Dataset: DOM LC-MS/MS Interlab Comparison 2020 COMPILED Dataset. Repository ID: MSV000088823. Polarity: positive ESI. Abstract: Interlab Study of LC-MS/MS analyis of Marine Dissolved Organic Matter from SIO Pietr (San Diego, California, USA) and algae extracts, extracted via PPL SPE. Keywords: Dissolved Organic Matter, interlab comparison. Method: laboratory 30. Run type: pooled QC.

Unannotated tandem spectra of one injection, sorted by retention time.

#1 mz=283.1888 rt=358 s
133.1003 999
247.1677 965
265.1790 946
209.1330 916
71.0487 745
95.0485 715
89.0592 706
161.0950 706
99.0434 696
283.1860 585
81.0694 477
121.1005 440
229.1568 437
95.0849 430
93.0693 364
107.0849 349
236.9567 336
97.0641 333
109.1006 332
201.1625 312
135.1161 293
69.0695 276

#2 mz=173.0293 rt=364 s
150.0133 999
149.9396 531
122.0185 414
131.9291 142
90.9026 117
132.0029 92
167.9500 76
173.0290 74
99.0027 68

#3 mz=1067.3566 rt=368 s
535.1959 999
697.2475 945
859.2995 359
475.1750 209
379.0298 82
433.1644 75
415.1542 75
234.9886 65
576.2212 62
273.2195 59
487.1744 56
255.2093 52
276.9984 48

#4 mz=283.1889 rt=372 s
265.1781 999
283.1864 915
127.0746 862
247.1677 806
219.1730 709
83.0850 604
81.0695 566
89.0592 540
107.0849 513
95.0849 500
111.0798 468
93.0694 467
149.0951 442
125.0952 438
121.1005 405
109.1007 400
123.0798 400
201.1627 386
236.9572 346
67.0540 330
229.1572 327
133.1004 314

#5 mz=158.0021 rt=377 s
125.0018 999
106.9913 309
97.0071 222
148.0176 92
78.9966 57

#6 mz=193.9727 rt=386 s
135.0433 999
58.0651 315
170.9721 85
176.1053 69
141.9695 55
149.0588 52
130.0160 41

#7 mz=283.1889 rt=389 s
247.1680 999
265.1786 812
283.1867 653
141.0902 599
163.1106 501
85.0643 490
95.0850 370
137.0954 351
89.0591 344
81.0695 327
57.0698 318
147.0795 272
121.1004 271
135.1162 248
229.1579 227
219.1731 224
93.0693 211
119.0847 184
107.0849 183
123.0795 177
133.0850 176
236.9575 170

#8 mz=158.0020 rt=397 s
125.0018 999
106.9913 324
97.0070 234
148.0176 90
78.9965 56

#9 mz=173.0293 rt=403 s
150.0133 999
122.0185 456
149.9396 449
131.9291 117
132.0028 107
90.9027 102
173.0292 90
99.0027 61
167.9499 60

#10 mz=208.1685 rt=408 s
208.1722 999
84.9592 247
143.9960 98
184.9711 68
102.9696 46
125.9855 44
149.0590 40
162.0064 18
190.1247 16
120.9802 16
167.0119 13
109.0516 12

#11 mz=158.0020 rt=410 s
125.0018 999
106.9913 309
97.0070 217
148.0176 95
78.9965 60

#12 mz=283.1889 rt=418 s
247.1677 999
265.1785 797
283.1868 716
125.0591 535
89.0592 450
135.1161 369
95.0849 364
81.0694 323
109.1006 284
93.0693 223
121.1005 220
236.9565 218
151.1108 215
99.0798 212
107.0849 209
218.9471 198
229.1581 196
155.1060 191
111.0432 190
151.0744 187
149.0952 185
71.0852 185

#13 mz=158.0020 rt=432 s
125.0018 999
106.9913 312
97.0071 220
148.0176 100
78.9966 55

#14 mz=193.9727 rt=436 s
135.0433 999
58.0651 319
170.9722 90
176.1053 58
149.0589 56
141.9695 50
120.0518 48
176.0694 48

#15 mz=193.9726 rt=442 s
135.0432 999
58.0651 302
170.9721 77
176.1056 66
141.9696 58
149.0590 56

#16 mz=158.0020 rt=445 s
125.0018 999
106.9913 300
97.0070 211
148.0176 98
78.9965 53
95.0849 49

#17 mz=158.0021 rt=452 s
125.0018 999
106.9913 312
97.0071 232
148.0176 112
78.9966 58
102.0908 42

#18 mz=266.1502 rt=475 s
266.1479 999
137.0592 441
219.9829 125
93.0470 80
134.0755 78
148.0828 76

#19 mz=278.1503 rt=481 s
80.9474 999
278.1465 656
107.9661 246
260.1994 200
90.9760 165
260.1635 92
172.1401 83
137.0586 65
242.1154 55
260.2358 54
261.1459 46
123.0795 43

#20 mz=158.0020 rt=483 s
125.0018 999
106.9913 357
102.0908 243
97.0071 213
148.0176 92
78.9966 65
57.0699 50

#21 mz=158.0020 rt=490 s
125.0019 999
106.9913 333
102.0908 227
97.0071 219
148.0176 103
78.9966 60
57.0699 49

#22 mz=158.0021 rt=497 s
125.0019 999
106.9913 299
97.0071 218
102.0908 207
148.0176 115
78.9966 57
95.0849 43
57.0699 41

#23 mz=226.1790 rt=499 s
91.0537 999
226.1771 529
180.1736 349
163.1471 205
90.9761 195
83.0850 159
81.0694 156
95.0849 140
97.1006 102
181.1001 98
107.0848 91
121.1004 84
148.0747 84
93.0694 75
181.1577 63
198.1842 62
173.1314 60
69.0695 60
67.0539 55
111.0797 49
97.0642 45
124.1114 44

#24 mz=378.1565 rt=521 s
239.0212 999
221.0108 809
378.1516 548
137.0590 294
262.0373 152
84.9607 122
232.1204 108
350.1614 96
332.1514 93

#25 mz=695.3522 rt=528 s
390.1564 999
239.0212 438
221.0108 374
344.1511 124
137.0590 93
226.1101 60

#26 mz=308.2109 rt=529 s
138.0623 999
137.0590 813
139.0643 591

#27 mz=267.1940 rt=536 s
267.1958 999
249.1834 870
221.1886 745
113.0954 669
95.0850 455
93.0693 370
109.1005 322
81.0695 301
151.1109 299
133.1004 278
85.1007 276
107.0849 247
203.1786 246
99.0798 232
119.0850 227
83.0850 223
239.1990 217
111.0798 211
69.0696 192
137.0955 190
67.0539 188
57.0699 177

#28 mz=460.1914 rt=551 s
391.1439 999
414.1592 283
373.1334 249
396.1492 114
409.1541 90
330.2023 60
159.0408 53
337.1120 49

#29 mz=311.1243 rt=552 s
138.0623 999
139.0641 992
137.0590 622
140.0667 566
311.1244 204
142.9378 162
185.1720 41

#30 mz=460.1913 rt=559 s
391.1435 999
373.1332 591
414.1588 240
396.1484 172
337.1115 75
409.1540 73
355.1225 68

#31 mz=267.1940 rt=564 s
267.1956 999
225.1835 538
249.1834 502
105.0329 242
95.0849 220
81.0694 207
221.1885 186
239.1991 145
57.0699 142
69.0695 117
71.0851 101
109.1006 99
133.1004 96
67.0539 84
123.0797 81
121.1004 81
207.1730 80
93.0693 79
147.1161 75
71.0487 74
107.0849 73
203.1783 72

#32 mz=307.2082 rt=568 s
137.0590 999
138.0623 728

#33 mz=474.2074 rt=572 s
405.1594 999
387.1487 325
428.1753 244
410.1642 99
423.1697 83
351.1270 58

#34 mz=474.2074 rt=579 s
405.1595 999
387.1489 899
428.1745 208
410.1646 201
369.1383 133
351.1272 105
423.1702 77
392.1544 48

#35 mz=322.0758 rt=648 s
299.0600 999
283.0287 107
281.0493 104

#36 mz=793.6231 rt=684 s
81.0181 999
250.1762 916
221.1737 648
94.0258 316
266.1714 217
236.1602 169
178.1191 149
206.1509 139
150.0883 130
164.1036 108
362.3000 97
64.9771 88
192.1352 82
220.1659 76
136.0725 73
122.0570 59
108.0414 55
222.1806 53
248.1609 48
385.1751 44
95.0336 44

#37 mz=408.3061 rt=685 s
81.0181 999
250.1762 563
94.0257 302
221.1735 246
266.1716 108
178.1189 104
150.0880 101
164.1036 91
136.0723 88
108.0415 88
122.0568 80
192.1349 77
206.1505 76

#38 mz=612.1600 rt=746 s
299.0601 999
355.0678 605
223.0623 385
225.0415 303
285.0080 172
297.0809 170
281.0493 104
91.0568 99
73.0464 99
89.0591 68

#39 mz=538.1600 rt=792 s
282.2771 999
281.2935 283
299.3039 246
283.2808 163
301.0576 81
299.0598 67
300.3072 43

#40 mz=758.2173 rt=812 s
299.0600 999
359.0261 415
73.0464 385
167.0544 350
239.0934 283
91.0568 281
149.0440 215
225.0414 215
355.0678 174
429.0862 170
415.0343 157
344.9744 153
285.0080 107
503.1044 106
281.0494 104
221.0828 69
341.0158 44

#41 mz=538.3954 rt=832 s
538.3952 999
282.2755 231
283.2809 209
281.2937 68
299.3040 58
300.3073 51
129.9868 50
265.9608 35
90.9761 29
226.9503 17
158.9632 14
197.9738 10

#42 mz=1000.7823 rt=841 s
495.2631 999
607.3876 545
551.3252 535
439.2007 534
663.4497 396
383.1383 230
327.0759 59

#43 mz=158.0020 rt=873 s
125.0018 999
106.9913 489
97.0071 208
112.1114 117
148.0176 90
78.9966 88
130.0072 46

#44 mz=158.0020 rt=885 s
125.0018 999
106.9913 449
97.0071 213
78.9966 88
128.9500 73
148.0176 57
55.9344 56
146.9605 44
112.1114 43

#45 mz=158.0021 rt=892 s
125.0018 999
106.9913 382
97.0070 212
128.9500 96
55.9344 94
146.9605 87
78.9966 69
135.9446 51
153.9550 50
148.0176 49

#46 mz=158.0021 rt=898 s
125.0018 999
106.9913 372
97.0071 217
128.9500 126
55.9344 107
146.9605 105
78.9966 71
135.9447 63
153.9550 63
111.9677 41

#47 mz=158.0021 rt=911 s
125.0018 999
106.9913 384
97.0071 215
128.9500 132
55.9344 118
146.9604 112
78.9966 75
153.9550 67
135.9447 62
111.9676 50

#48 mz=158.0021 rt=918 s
125.0018 999
106.9913 377
97.0070 225
128.9500 128
146.9605 116
55.9344 113
153.9550 68
78.9966 67
135.9447 64
111.9677 46

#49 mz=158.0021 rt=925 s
125.0018 999
106.9913 383
97.0071 208
128.9500 124
55.9344 104
146.9605 96
78.9966 69
153.9550 59
135.9447 54

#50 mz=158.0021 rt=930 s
125.0018 999
106.9913 390
97.0070 211
128.9500 126
146.9604 108
55.9344 104
78.9966 69
153.9550 65
135.9447 64
111.9677 41

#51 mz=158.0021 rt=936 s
125.0018 999
106.9913 384
97.0070 217
128.9500 114
146.9604 101
55.9344 99
135.9446 65
78.9965 63
153.9550 59
111.9676 44

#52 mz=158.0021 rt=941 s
125.0018 999
106.9913 381
97.0071 222
128.9500 111
146.9605 95
55.9344 92
78.9966 71
153.9550 58
135.9447 57
111.9677 41

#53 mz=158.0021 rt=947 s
125.0018 999
106.9913 377
97.0071 205
128.9500 121
55.9344 105
146.9604 95
78.9966 75
135.9447 61
153.9550 52
111.9676 47

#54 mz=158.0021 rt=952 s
125.0018 999
106.9913 393
97.0070 219
128.9500 120
146.9604 98
55.9344 97
78.9966 74
135.9447 61
153.9550 54
111.9676 50

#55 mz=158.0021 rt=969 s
125.0018 999
106.9913 393
97.0071 210
128.9500 119
55.9344 102
146.9605 100
78.9966 82
135.9447 61
153.9550 58

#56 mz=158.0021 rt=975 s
125.0019 999
106.9914 429
97.0071 224
128.9500 114
55.9344 93
146.9605 92
78.9966 86
135.9447 54
153.9550 50
111.9677 41

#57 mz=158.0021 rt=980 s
125.0019 999
106.9914 407
97.0071 209
128.9500 111
55.9344 92
146.9605 85
78.9966 79
135.9447 54
153.9550 49
111.9677 40

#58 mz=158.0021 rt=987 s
125.0018 999
106.9913 437
97.0071 210
128.9500 104
55.9344 87
78.9966 83
146.9606 81
135.9447 53
153.9550 48

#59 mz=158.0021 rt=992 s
125.0018 999
106.9913 419
97.0070 201
128.9500 111
55.9344 86
146.9604 77
78.9965 76
135.9446 50
153.9549 50

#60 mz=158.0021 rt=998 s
125.0018 999
106.9913 403
97.0070 220
128.9500 102
55.9344 87
146.9604 83
78.9966 77
135.9447 53
153.9550 49

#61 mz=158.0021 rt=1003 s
125.0018 999
106.9913 437
97.0070 210
128.9500 104
55.9344 83
78.9966 81
146.9605 73
135.9446 52
153.9550 46

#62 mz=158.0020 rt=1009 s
125.0018 999
106.9913 406
97.0071 213
128.9500 110
55.9344 90
146.9605 87
78.9966 78
153.9550 48
135.9447 48

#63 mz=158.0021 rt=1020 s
125.0019 999
106.9913 428
97.0071 211
128.9500 92
55.9344 84
78.9966 82
146.9605 73
135.9447 46
153.9551 42
